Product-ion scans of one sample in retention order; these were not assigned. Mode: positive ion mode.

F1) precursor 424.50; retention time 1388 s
vs (above 50% of base peak) | 403.3519 / 405.3783 / 406.3789 / 409.3283 / 413.2961 / 415.3514
s (15-50%) | 309.2790 / 373.3394 / 417.3721 / 420.3654

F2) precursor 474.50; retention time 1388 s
vs (above 50% of base peak) | 309.2798 / 441.3716 / 459.3852 / 467.3853 / 469.4260
s (15-50%) | 415.3520 / 432.3616 / 457.4029 / 460.3741 / 468.3640

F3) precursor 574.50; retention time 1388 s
vs (above 50% of base peak) | 557.4508 / 558.4575 / 559.4761
s (15-50%) | 279.2284 / 539.4462 / 553.4563 / 560.4761 / 561.4675 / 563.4313 / 564.4341

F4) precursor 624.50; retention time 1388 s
vs (above 50% of base peak) | 610.1792
s (15-50%) | 355.0688 / 593.4655 / 605.4308 / 608.4296 / 615.3918
m (4-15%) | 611.1706 / 617.4850

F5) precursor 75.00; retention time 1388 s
vs (above 50% of base peak) | 60.0442
s (15-50%) | 59.0485 / 69.0442
m (4-15%) | 51.0220 / 53.0374 / 55.0549 / 58.0637 / 61.0426 / 63.9997 / 70.0632

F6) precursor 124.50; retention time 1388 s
vs (above 50% of base peak) | 60.0429 / 65.0376 / 77.0374 / 93.0539 / 106.0630 / 107.0689 / 108.0796 / 109.0099 / 120.0797 / 122.0937

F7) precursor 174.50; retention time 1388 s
vs (above 50% of base peak) | 158.1551
s (15-50%) | 149.0234 / 158.0976 / 159.1571 / 170.0968
m (4-15%) | 102.0914 / 152.1442 / 156.0813 / 157.0923 / 172.1013

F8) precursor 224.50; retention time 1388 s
vs (above 50% of base peak) | 149.0221 / 189.1635 / 197.1883 / 207.1730
s (15-50%) | 81.0697 / 93.0683 / 95.0837 / 109.0998 / 133.0994 / 205.1581

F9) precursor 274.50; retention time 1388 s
vs (above 50% of base peak) | 149.0225
m (4-15%) | 67.0532 / 81.0686 / 95.0834 / 135.1164 / 150.0250 / 197.1883 / 245.2266 / 263.2328 / 270.2792

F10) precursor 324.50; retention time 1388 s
vs (above 50% of base peak) | 281.2436 / 309.2646 / 313.2782
s (15-50%) | 83.0832 / 111.1164 / 151.1071 / 175.1421 / 277.2148 / 282.2523 / 307.2598

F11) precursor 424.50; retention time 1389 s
vs (above 50% of base peak) | 401.3449 / 409.3341
s (15-50%) | 185.1158 / 309.2793 / 371.2907 / 403.3667 / 405.3762 / 413.3434 / 417.3646 / 419.3500

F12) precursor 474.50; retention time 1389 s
vs (above 50% of base peak) | 423.3941 / 442.3839 / 443.3861 / 457.3559 / 459.3684
s (15-50%) | 341.0157 / 393.3741 / 441.3755 / 461.3622 / 465.3852

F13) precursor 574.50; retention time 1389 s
vs (above 50% of base peak) | 557.4532
s (15-50%) | 558.4497 / 559.4774 / 560.4749 / 561.4056 / 561.4843 / 563.4185
m (4-15%) | 320.2589 / 556.4296 / 567.4752

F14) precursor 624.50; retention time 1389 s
vs (above 50% of base peak) | 355.0665 / 609.4584 / 610.1952 / 612.1832 / 617.5058
s (15-50%) | 131.0680 / 576.4645 / 611.1924 / 611.4173
m (4-15%) | 605.4244

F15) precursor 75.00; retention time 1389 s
vs (above 50% of base peak) | 60.0448
s (15-50%) | 59.0504 / 69.0445
m (4-15%) | 51.0233 / 53.0000 / 53.0404 / 55.0506 / 61.0444 / 65.0385 / 72.0407

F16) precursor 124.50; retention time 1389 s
vs (above 50% of base peak) | 60.0457 / 65.0396 / 73.0656 / 77.0390 / 93.0567 / 106.0653 / 108.0810 / 109.0121 / 121.0882 / 122.0967

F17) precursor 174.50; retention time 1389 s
vs (above 50% of base peak) | 158.1522
s (15-50%) | 149.0221 / 170.0946
m (4-15%) | 93.0626 / 102.0903 / 135.1186 / 143.0736 / 152.1415 / 158.0952 / 159.1557

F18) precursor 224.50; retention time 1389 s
vs (above 50% of base peak) | 149.0222 / 189.1600 / 197.1877 / 207.1728
s (15-50%) | 67.0535 / 81.0677 / 95.0824 / 119.0838 / 133.0993 / 205.1588

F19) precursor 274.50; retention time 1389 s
vs (above 50% of base peak) | 149.0226
m (4-15%) | 57.0696 / 67.0541 / 81.0691 / 95.0850 / 133.0992 / 150.0269 / 251.1933 / 263.2366 / 270.2785

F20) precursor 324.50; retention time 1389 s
vs (above 50% of base peak) | 133.1000 / 241.2029 / 281.2514 / 282.2466 / 309.2815 / 313.2720
s (15-50%) | 213.1503 / 279.2357 / 300.2704 / 319.2567

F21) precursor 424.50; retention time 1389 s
vs (above 50% of base peak) | 401.3362 / 403.3595 / 405.3671 / 409.3227 / 415.3504 / 417.3630 / 419.3395
s (15-50%) | 309.2807 / 321.2664 / 406.3791

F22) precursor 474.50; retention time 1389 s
vs (above 50% of base peak) | 415.3492 / 439.3412 / 441.3733 / 442.3693 / 445.3694 / 459.3926 / 469.3853
s (15-50%) | 391.3623 / 463.3623 / 467.3794

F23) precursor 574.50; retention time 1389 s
vs (above 50% of base peak) | 557.4573 / 558.4491 / 559.4719 / 561.4440
s (15-50%) | 279.2308 / 551.4654 / 555.4489 / 556.4411 / 559.3772 / 563.4432

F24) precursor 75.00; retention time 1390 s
vs (above 50% of base peak) | 59.0523 / 60.0433
s (15-50%) | 53.0376 / 72.0435 / 72.0808
m (4-15%) | 55.0528 / 61.0402 / 65.0382 / 69.0468 / 70.0648

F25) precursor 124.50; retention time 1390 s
vs (above 50% of base peak) | 60.0456 / 73.0653 / 77.0392 / 106.0645 / 107.0714 / 108.0810 / 109.0115 / 118.0659 / 122.0965
s (15-50%) | 72.0820

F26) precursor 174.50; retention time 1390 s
vs (above 50% of base peak) | 158.1536
s (15-50%) | 149.0215
m (4-15%) | 102.0898 / 130.0649 / 133.0949 / 135.1085 / 158.0957 / 159.1554 / 163.1418 / 170.0936

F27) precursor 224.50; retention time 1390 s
vs (above 50% of base peak) | 81.0677 / 149.0222 / 189.1630 / 197.1876 / 205.1571 / 207.1717
s (15-50%) | 93.0675 / 95.0826 / 133.0991 / 220.1788

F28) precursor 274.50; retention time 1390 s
vs (above 50% of base peak) | 149.0231
m (4-15%) | 81.0696 / 95.0861 / 147.1149 / 150.0255 / 207.1678 / 245.2264 / 251.1994 / 263.2345 / 270.2804

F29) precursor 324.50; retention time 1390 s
vs (above 50% of base peak) | 185.1233 / 281.2449 / 303.2142 / 319.2705 / 321.2801
s (15-50%) | 270.2746 / 277.2234 / 279.2327 / 282.2554 / 318.2641

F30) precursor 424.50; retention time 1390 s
vs (above 50% of base peak) | 403.3590 / 419.3443
s (15-50%) | 223.0743 / 309.2763 / 384.2929 / 404.3703 / 413.3506 / 415.3448 / 417.3628 / 421.3394

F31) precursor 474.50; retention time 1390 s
vs (above 50% of base peak) | 415.3603 / 442.3748 / 447.3752 / 459.3892 / 461.3663 / 464.3440 / 469.3987
s (15-50%) | 281.2469 / 341.0190 / 433.3713

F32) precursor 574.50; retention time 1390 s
vs (above 50% of base peak) | 557.4596
s (15-50%) | 529.4439 / 555.4708 / 557.3566 / 558.4716 / 559.4135 / 559.4680 / 560.4932 / 561.4880 / 562.4965

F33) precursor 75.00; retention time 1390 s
vs (above 50% of base peak) | 60.0430
s (15-50%) | 59.0485
m (4-15%) | 53.0392 / 56.0493 / 58.0667 / 61.0378 / 65.0386 / 69.0428 / 70.0628 / 72.0451

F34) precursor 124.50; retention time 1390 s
vs (above 50% of base peak) | 65.0386 / 73.0641 / 93.0592 / 106.0635 / 107.0729 / 108.0801 / 109.0102 / 122.0958
s (15-50%) | 77.0386 / 114.0903

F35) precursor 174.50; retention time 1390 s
vs (above 50% of base peak) | 158.1538
s (15-50%) | 149.0228
m (4-15%) | 81.0705 / 93.0710 / 102.0918 / 152.1457 / 156.0827 / 159.1577 / 163.1425 / 170.0981

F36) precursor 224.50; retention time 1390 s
vs (above 50% of base peak) | 149.0244 / 189.1645 / 197.1888 / 207.1750
s (15-50%) | 67.0533 / 81.0690 / 95.0839 / 147.1197 / 163.1487 / 220.1877

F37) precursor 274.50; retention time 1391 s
vs (above 50% of base peak) | 149.0248
m (4-15%) | 81.0705 / 95.0860 / 123.1177 / 147.1181 / 150.0282 / 225.1761 / 245.2286 / 263.2400 / 270.2833

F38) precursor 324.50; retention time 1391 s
vs (above 50% of base peak) | 245.2360 / 250.9963 / 263.2425 / 281.2490
s (15-50%) | 171.1199 / 237.2102 / 275.1979 / 310.3138 / 315.2505 / 319.2395

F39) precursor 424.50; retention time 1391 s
vs (above 50% of base peak) | 223.1650 / 293.2189 / 405.3697 / 411.2859 / 415.3453
s (15-50%) | 185.1242 / 341.0242 / 403.3585 / 404.3723 / 419.3821

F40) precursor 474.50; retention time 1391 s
vs (above 50% of base peak) | 417.3858 / 429.0737 / 441.3708 / 467.3829
s (15-50%) | 189.1551 / 199.1643 / 341.0247 / 415.3526 / 459.3917 / 461.3925

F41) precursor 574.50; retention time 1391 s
vs (above 50% of base peak) | 557.4602
s (15-50%) | 409.3381 / 555.4457 / 558.4574 / 559.4753 / 561.5081 / 569.4046
m (4-15%) | 279.2304 / 560.4847 / 562.5174

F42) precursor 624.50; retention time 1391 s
vs (above 50% of base peak) | 171.0979 / 356.0823 / 558.4637 / 575.4723 / 593.4707 / 610.1950 / 611.1804
s (15-50%) | 279.2357 / 355.0683 / 611.5173

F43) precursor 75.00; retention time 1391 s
vs (above 50% of base peak) | 60.0440
s (15-50%) | 59.0489
m (4-15%) | 51.0225 / 53.0394 / 61.0393 / 65.0390 / 68.0492 / 69.0443 / 70.0660 / 72.0797

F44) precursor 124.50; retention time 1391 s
vs (above 50% of base peak) | 59.0485 / 65.0371 / 77.0371 / 108.0788 / 109.0095 / 122.0950
s (15-50%) | 60.0440 / 93.0565 / 109.0771 / 114.0895

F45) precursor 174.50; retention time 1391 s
vs (above 50% of base peak) | 158.1523
m (4-15%) | 93.0579 / 135.1007 / 149.0209 / 152.1397 / 157.0851 / 158.0971 / 159.1546 / 163.1399 / 170.0947

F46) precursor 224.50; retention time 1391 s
vs (above 50% of base peak) | 81.0683 / 149.0236 / 189.1642 / 197.1909 / 205.1603 / 207.1744
s (15-50%) | 95.0845 / 133.0976 / 177.0572 / 220.1855

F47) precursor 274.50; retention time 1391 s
vs (above 50% of base peak) | 149.0230
s (15-50%) | 81.0689 / 95.0864 / 263.2372
m (4-15%) | 67.0550 / 109.1005 / 135.1143 / 245.2264 / 261.2242 / 270.2809

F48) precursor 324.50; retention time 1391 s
vs (above 50% of base peak) | 281.2507 / 282.2513 / 295.2194 / 310.3177 / 311.2968
s (15-50%) | 151.0901 / 263.2356 / 279.2276 / 309.2767 / 317.2500

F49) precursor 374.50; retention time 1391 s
vs (above 50% of base peak) | 309.2544 / 362.3280 / 365.2667
s (15-50%) | 149.0204 / 223.2285 / 231.2024 / 345.2742 / 350.2874 / 363.2964 / 369.1474

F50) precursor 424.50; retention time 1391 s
vs (above 50% of base peak) | 389.3317 / 391.3658 / 399.3262 / 401.3290 / 412.3558 / 416.3678 / 421.3284
s (15-50%) | 404.3501 / 413.3428 / 415.3567

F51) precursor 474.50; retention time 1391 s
vs (above 50% of base peak) | 341.0254 / 431.3727 / 449.3943 / 459.3868 / 461.3912 / 464.3825 / 469.3764
s (15-50%) | 161.1340 / 433.3701 / 441.3646

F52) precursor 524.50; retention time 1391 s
vs (above 50% of base peak) | 503.4104 / 505.4230 / 519.3965
s (15-50%) | 281.0582 / 501.3958 / 504.4051 / 519.1339 / 520.4078 / 521.4245
m (4-15%) | 507.3880

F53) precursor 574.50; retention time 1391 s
vs (above 50% of base peak) | 557.4633 / 558.4567 / 559.4663 / 560.4759
s (15-50%) | 147.1107 / 279.2341 / 447.3686 / 555.4428 / 557.4304 / 563.4230

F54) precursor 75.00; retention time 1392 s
vs (above 50% of base peak) | 60.0436
s (15-50%) | 59.0595 / 70.0637
m (4-15%) | 51.0216 / 53.0390 / 55.0493 / 57.0555 / 59.0452 / 61.0366 / 69.0404

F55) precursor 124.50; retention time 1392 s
vs (above 50% of base peak) | 59.0480 / 60.0440 / 65.0386 / 73.0635 / 77.0394 / 108.0801 / 109.0106 / 122.0965
s (15-50%) | 93.0577 / 107.0731

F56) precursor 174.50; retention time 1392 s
vs (above 50% of base peak) | 158.1542
m (4-15%) | 102.0915 / 149.0266 / 152.1424 / 157.0865 / 158.0991 / 159.1564 / 170.0969 / 171.1021 / 172.1015

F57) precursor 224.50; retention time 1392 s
vs (above 50% of base peak) | 149.0213 / 189.1640 / 197.1895 / 207.1709 / 208.1724
s (15-50%) | 95.0841 / 107.0840 / 133.0994 / 159.0619 / 205.1618

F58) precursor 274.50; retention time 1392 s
vs (above 50% of base peak) | 149.0229
s (15-50%) | 95.0845 / 245.2294 / 263.2416 / 270.2774
m (4-15%) | 81.0682 / 135.1196 / 150.0282 / 205.0868 / 251.2011

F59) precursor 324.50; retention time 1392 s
vs (above 50% of base peak) | 143.0805 / 263.2471 / 277.2073 / 281.2455 / 282.2451 / 309.2867 / 310.3115
s (15-50%) | 295.2169 / 312.3648 / 321.1988

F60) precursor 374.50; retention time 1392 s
vs (above 50% of base peak) | 149.0243 / 355.2927 / 363.3021
s (15-50%) | 131.0886 / 279.2449 / 333.3334 / 355.0665 / 357.2946 / 366.2823 / 368.3284

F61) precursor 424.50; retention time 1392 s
vs (above 50% of base peak) | 401.3320 / 402.3307 / 403.3561 / 405.3659 / 413.3333 / 415.3474 / 419.3409
s (15-50%) | 389.3429 / 406.3755 / 420.3723

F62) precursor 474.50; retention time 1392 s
vs (above 50% of base peak) | 459.3940 / 469.3886
s (15-50%) | 189.1633 / 341.0227 / 429.0930 / 431.3826 / 440.3632 / 441.3832 / 459.3553 / 460.3849

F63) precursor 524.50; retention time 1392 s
vs (above 50% of base peak) | 501.4012 / 503.4116 / 505.4186
s (15-50%) | 281.0555 / 377.3816 / 483.3976 / 502.3987 / 506.4405 / 519.3932 / 521.4123

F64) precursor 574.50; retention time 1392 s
vs (above 50% of base peak) | 557.4747 / 561.4871
s (15-50%) | 537.4272 / 557.4426 / 558.4494 / 559.3608 / 559.4944 / 565.4394
m (4-15%) | 185.1146 / 203.1726

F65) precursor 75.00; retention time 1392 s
vs (above 50% of base peak) | 60.0437
s (15-50%) | 59.0518
m (4-15%) | 53.0388 / 57.0581 / 58.0271 / 58.0655 / 61.0416 / 69.0436 / 70.0639 / 72.0780

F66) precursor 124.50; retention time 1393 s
vs (above 50% of base peak) | 65.0383 / 72.0799 / 73.0632 / 77.0379 / 79.0512 / 106.0646 / 108.0809 / 109.0112 / 110.0654 / 122.0967

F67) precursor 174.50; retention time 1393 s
vs (above 50% of base peak) | 158.1553
m (4-15%) | 55.0546 / 93.0645 / 102.0913 / 135.0998 / 149.0263 / 152.1461 / 159.0933 / 159.1576 / 170.0975

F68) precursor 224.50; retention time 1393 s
vs (above 50% of base peak) | 149.0234 / 189.1661 / 207.1729
s (15-50%) | 81.0676 / 109.0988 / 133.1022 / 161.1306 / 163.1506 / 197.1873 / 205.1594

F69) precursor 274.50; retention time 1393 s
vs (above 50% of base peak) | 149.0219
m (4-15%) | 67.0514 / 81.0675 / 95.0846 / 147.1172 / 150.0223 / 245.2204 / 253.2522 / 263.2329 / 270.2818

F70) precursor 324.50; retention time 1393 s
vs (above 50% of base peak) | 281.2526 / 307.2804 / 310.2993
s (15-50%) | 263.2377 / 264.2308 / 275.2649 / 282.2474 / 302.2511 / 311.3039 / 315.2632

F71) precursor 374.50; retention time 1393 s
vs (above 50% of base peak) | 363.2987
s (15-50%) | 266.9926 / 351.2869 / 354.2762
m (4-15%) | 57.0655 / 243.2140 / 309.2864 / 349.2702 / 352.2696 / 364.2981

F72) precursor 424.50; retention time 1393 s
vs (above 50% of base peak) | 403.3495 / 409.3440 / 415.3604 / 419.3468
s (15-50%) | 309.2856 / 391.3654 / 401.3366 / 405.3594 / 417.3455 / 421.3628

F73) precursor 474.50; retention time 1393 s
vs (above 50% of base peak) | 441.3682 / 459.3759
s (15-50%) | 245.2200 / 341.0132 / 415.3539 / 433.3704 / 461.3953 / 462.3713 / 465.3595 / 469.4034

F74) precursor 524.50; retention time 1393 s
vs (above 50% of base peak) | 465.3739 / 501.4006 / 503.3999 / 505.4166 / 521.4119
s (15-50%) | 391.3458 / 483.3908 / 502.4245 / 504.4081 / 506.4315

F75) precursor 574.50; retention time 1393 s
vs (above 50% of base peak) | 557.4521 / 558.4622
s (15-50%) | 279.2305 / 447.3545 / 549.4447 / 556.4449 / 559.4738 / 562.4842 / 565.4421
m (4-15%) | 289.2441

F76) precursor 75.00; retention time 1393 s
vs (above 50% of base peak) | 60.0435
s (15-50%) | 59.0501
m (4-15%) | 51.0204 / 53.0373 / 54.0364 / 62.0477 / 69.0448 / 70.0654 / 72.0447 / 72.0776

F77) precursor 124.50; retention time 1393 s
vs (above 50% of base peak) | 65.0373 / 73.0645 / 77.0379 / 91.0537 / 93.0536 / 108.0795 / 109.0108 / 109.0724 / 121.0932 / 122.0955

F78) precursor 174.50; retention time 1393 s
vs (above 50% of base peak) | 158.1533
s (15-50%) | 102.0915 / 149.0202 / 158.0969 / 170.0967
m (4-15%) | 73.0660 / 150.1155 / 152.1430 / 159.1584 / 171.0947

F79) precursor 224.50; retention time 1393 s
vs (above 50% of base peak) | 149.0220 / 189.1621 / 197.1861 / 205.1587 / 207.1715
s (15-50%) | 67.0524 / 125.1084 / 133.0990 / 163.1461 / 177.0544

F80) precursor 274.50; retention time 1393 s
vs (above 50% of base peak) | 149.0208
s (15-50%) | 95.0837 / 251.1992 / 263.2348 / 270.2747
m (4-15%) | 67.0528 / 81.0674 / 163.1435 / 205.0862 / 245.2245

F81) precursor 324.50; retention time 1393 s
vs (above 50% of base peak) | 310.3146
s (15-50%) | 81.0670 / 263.2304 / 264.2424 / 279.2352 / 281.2481 / 282.2550 / 293.2884 / 311.3177 / 319.2786

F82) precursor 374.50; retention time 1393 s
vs (above 50% of base peak) | 149.0247 / 352.2847 / 363.2934
s (15-50%) | 95.0842 / 167.0346 / 201.1625 / 309.2514 / 341.3084 / 347.3331 / 369.1253

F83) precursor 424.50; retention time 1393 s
vs (above 50% of base peak) | 401.3407 / 403.3570 / 405.3719 / 419.3475
s (15-50%) | 273.2500 / 389.3397 / 407.3065 / 413.3439 / 414.3611 / 421.3222

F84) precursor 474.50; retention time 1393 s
vs (above 50% of base peak) | 245.1979 / 341.0204 / 433.3622 / 459.3805 / 461.3618 / 463.3451 / 469.3942
s (15-50%) | 199.1610 / 375.3155 / 445.1201

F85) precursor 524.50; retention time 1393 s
vs (above 50% of base peak) | 501.3836 / 503.4052 / 505.4377 / 521.4243
s (15-50%) | 371.2909 / 385.3082 / 487.4036 / 502.3992 / 504.4430 / 519.3705

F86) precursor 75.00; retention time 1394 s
vs (above 50% of base peak) | 60.0431
s (15-50%) | 59.0499 / 69.0413
m (4-15%) | 51.0226 / 53.0384 / 58.0286 / 61.0400 / 70.0656 / 72.0786 / 73.0844

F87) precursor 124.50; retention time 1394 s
vs (above 50% of base peak) | 65.0380 / 73.0650 / 93.0570 / 108.0810 / 109.0104 / 122.0958
s (15-50%) | 60.0441 / 77.0389 / 91.0554 / 121.0848

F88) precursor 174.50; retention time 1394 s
vs (above 50% of base peak) | 158.1534
s (15-50%) | 102.0921 / 158.0980 / 170.0962
m (4-15%) | 57.0704 / 93.0653 / 149.0227 / 152.1407 / 159.1552 / 172.1057

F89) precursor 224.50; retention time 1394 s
vs (above 50% of base peak) | 149.0228 / 189.1641 / 197.1863 / 207.1724
s (15-50%) | 81.0680 / 95.0853 / 107.0837 / 109.0997 / 133.0981 / 155.0662

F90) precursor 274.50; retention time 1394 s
vs (above 50% of base peak) | 149.0214
s (15-50%) | 81.0684 / 123.1153 / 245.2330 / 263.2370
m (4-15%) | 67.0523 / 95.0843 / 150.0254 / 225.1895 / 251.1971

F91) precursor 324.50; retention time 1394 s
vs (above 50% of base peak) | 281.2555 / 310.3156
s (15-50%) | 81.0711 / 155.1412 / 263.2428 / 282.2532 / 299.2587 / 307.2561 / 309.2347 / 312.3517

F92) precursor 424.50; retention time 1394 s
vs (above 50% of base peak) | 403.3474 / 405.3761 / 415.3636
s (15-50%) | 341.0208 / 371.3024 / 393.2064 / 399.3179 / 402.3375 / 411.3242 / 417.3378

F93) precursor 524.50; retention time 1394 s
vs (above 50% of base peak) | 503.4113 / 521.4321
s (15-50%) | 281.0537 / 391.3553 / 495.3988 / 501.3687 / 505.4192 / 507.4356 / 513.4234 / 519.4008

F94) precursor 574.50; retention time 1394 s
vs (above 50% of base peak) | 557.4628 / 563.4233
s (15-50%) | 211.1562 / 433.3238 / 551.4601 / 559.4747 / 560.4572
m (4-15%) | 332.2747

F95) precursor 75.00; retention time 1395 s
vs (above 50% of base peak) | 60.0439
s (15-50%) | 59.0484 / 61.0395 / 69.0428
m (4-15%) | 51.0222 / 53.0018 / 53.0386 / 55.0520 / 62.0128 / 72.0412

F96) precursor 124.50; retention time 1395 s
vs (above 50% of base peak) | 65.0371 / 72.0799 / 73.0653 / 77.0394 / 108.0788 / 109.0094 / 122.0944
s (15-50%) | 60.0440 / 106.0646 / 107.0722

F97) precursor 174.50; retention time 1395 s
vs (above 50% of base peak) | 158.1537
s (15-50%) | 102.0926 / 158.0970
m (4-15%) | 149.0229 / 152.1405 / 156.0810 / 159.1569 / 162.1277 / 163.1448 / 170.0962

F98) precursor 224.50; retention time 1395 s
vs (above 50% of base peak) | 81.0715 / 123.1164 / 149.0223 / 189.1624 / 197.1914 / 205.1594 / 207.1716
s (15-50%) | 109.0999 / 119.0878 / 220.1904

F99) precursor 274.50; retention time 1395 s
vs (above 50% of base peak) | 149.0239
s (15-50%) | 67.0538 / 81.0708 / 95.0860 / 147.1218 / 179.1455 / 245.2305 / 251.2032 / 263.2369
m (4-15%) | 109.1005

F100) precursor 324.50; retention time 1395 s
vs (above 50% of base peak) | 281.2472 / 310.3123
s (15-50%) | 97.0979 / 177.1693 / 245.2337 / 295.2244 / 307.2636 / 309.2248 / 311.3099 / 317.2527

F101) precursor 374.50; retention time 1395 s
vs (above 50% of base peak) | 81.0709 / 106.0787 / 268.9765
s (15-50%) | 105.0673 / 109.1007 / 131.0876 / 149.1005 / 341.3081 / 351.1551 / 355.2689

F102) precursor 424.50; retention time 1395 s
vs (above 50% of base peak) | 404.3662 / 407.3299 / 415.3566 / 419.3424 / 421.3576
s (15-50%) | 403.3154 / 403.3479 / 405.3486 / 409.3189 / 417.3358

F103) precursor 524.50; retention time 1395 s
vs (above 50% of base peak) | 501.3921 / 503.4140
s (15-50%) | 281.0528 / 392.3752 / 467.3900 / 487.4381 / 495.4163 / 505.4189 / 519.4086 / 520.4091

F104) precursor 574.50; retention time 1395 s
vs (above 50% of base peak) | 559.4792
s (15-50%) | 279.2167 / 557.4456 / 557.4749 / 558.4745 / 560.4873 / 561.3870
m (4-15%) | 121.1030 / 541.4574 / 555.4269

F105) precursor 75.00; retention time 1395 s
vs (above 50% of base peak) | 60.0430
s (15-50%) | 59.0508 / 70.0630
m (4-15%) | 51.0220 / 53.0373 / 58.0257 / 61.0491 / 67.0514 / 69.0428 / 72.0414

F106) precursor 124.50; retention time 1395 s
vs (above 50% of base peak) | 65.0374 / 122.0943
s (15-50%) | 60.0433 / 73.0635 / 93.0573 / 107.0711 / 108.0779 / 109.0090 / 109.0755 / 114.0905

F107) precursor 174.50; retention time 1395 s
vs (above 50% of base peak) | 158.1518
s (15-50%) | 149.0203 / 158.0958 / 170.0970
m (4-15%) | 93.0555 / 102.0891 / 135.1114 / 152.1442 / 159.1570 / 172.1139

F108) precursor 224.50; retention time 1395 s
vs (above 50% of base peak) | 149.0231 / 189.1624 / 197.1926 / 205.1599 / 207.1751
s (15-50%) | 67.0546 / 95.0837 / 107.0843 / 121.0982 / 200.1264

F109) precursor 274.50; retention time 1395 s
vs (above 50% of base peak) | 149.0249
s (15-50%) | 81.0697 / 95.0857 / 263.2376
m (4-15%) | 67.0545 / 147.1187 / 150.0258 / 207.1796 / 245.2296 / 270.2841

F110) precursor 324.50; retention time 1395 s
vs (above 50% of base peak) | 281.2480 / 310.3119 / 311.2961
s (15-50%) | 81.0682 / 263.2361 / 282.2616 / 283.1688 / 285.2783 / 303.2809
m (4-15%) | 165.1256

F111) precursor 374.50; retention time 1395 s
vs (above 50% of base peak) | 341.3105 / 368.3255
s (15-50%) | 342.3202 / 351.2897 / 356.0862 / 363.3043
m (4-15%) | 135.1166 / 267.2651 / 307.2509 / 345.2519

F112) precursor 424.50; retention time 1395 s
vs (above 50% of base peak) | 161.1423 / 403.3500 / 405.3658 / 407.3124
s (15-50%) | 135.1138 / 159.1183 / 383.3415 / 391.3404 / 413.3484 / 414.3539

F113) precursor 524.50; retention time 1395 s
vs (above 50% of base peak) | 521.4172
s (15-50%) | 281.0485 / 282.0696 / 392.3580 / 487.4140 / 503.4129
m (4-15%) | 391.3589 / 493.4218 / 501.4028 / 520.3947

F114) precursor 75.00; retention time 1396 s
vs (above 50% of base peak) | 60.0447
s (15-50%) | 58.0291 / 59.0504 / 59.0620
m (4-15%) | 51.0220 / 53.0377 / 55.0535 / 65.0373 / 70.0642 / 72.0455

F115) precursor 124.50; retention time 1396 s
vs (above 50% of base peak) | 72.0803 / 106.0649 / 107.0684 / 108.0786 / 109.0133 / 122.0975
s (15-50%) | 65.0391 / 73.0636 / 91.0533 / 93.0590

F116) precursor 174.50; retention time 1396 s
vs (above 50% of base peak) | 158.1545
s (15-50%) | 102.0881 / 149.0228 / 170.0958
m (4-15%) | 95.0814 / 132.0805 / 151.1104 / 152.1410 / 158.0977 / 165.1411

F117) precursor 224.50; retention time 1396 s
vs (above 50% of base peak) | 189.1672 / 197.1905 / 205.1582 / 207.1720
s (15-50%) | 95.0866 / 109.1034 / 133.1046 / 149.0256 / 163.1487 / 209.1416

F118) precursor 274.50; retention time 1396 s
vs (above 50% of base peak) | 149.0228
s (15-50%) | 67.0533 / 81.0681 / 95.0843 / 245.2255 / 263.2365
m (4-15%) | 109.1012 / 123.1162 / 207.1761 / 270.2770

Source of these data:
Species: Homo sapiens
Acquired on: TripleTOF 5600+
Study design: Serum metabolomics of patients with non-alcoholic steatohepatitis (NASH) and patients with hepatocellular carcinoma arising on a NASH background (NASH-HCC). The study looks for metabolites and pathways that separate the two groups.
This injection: clinical group: NASH without carcinoma; method: SWATH positive mode; material: serum
Data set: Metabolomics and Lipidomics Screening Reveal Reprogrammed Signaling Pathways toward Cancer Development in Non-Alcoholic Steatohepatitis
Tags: NASH, HCC, Cancer, Metabolomics
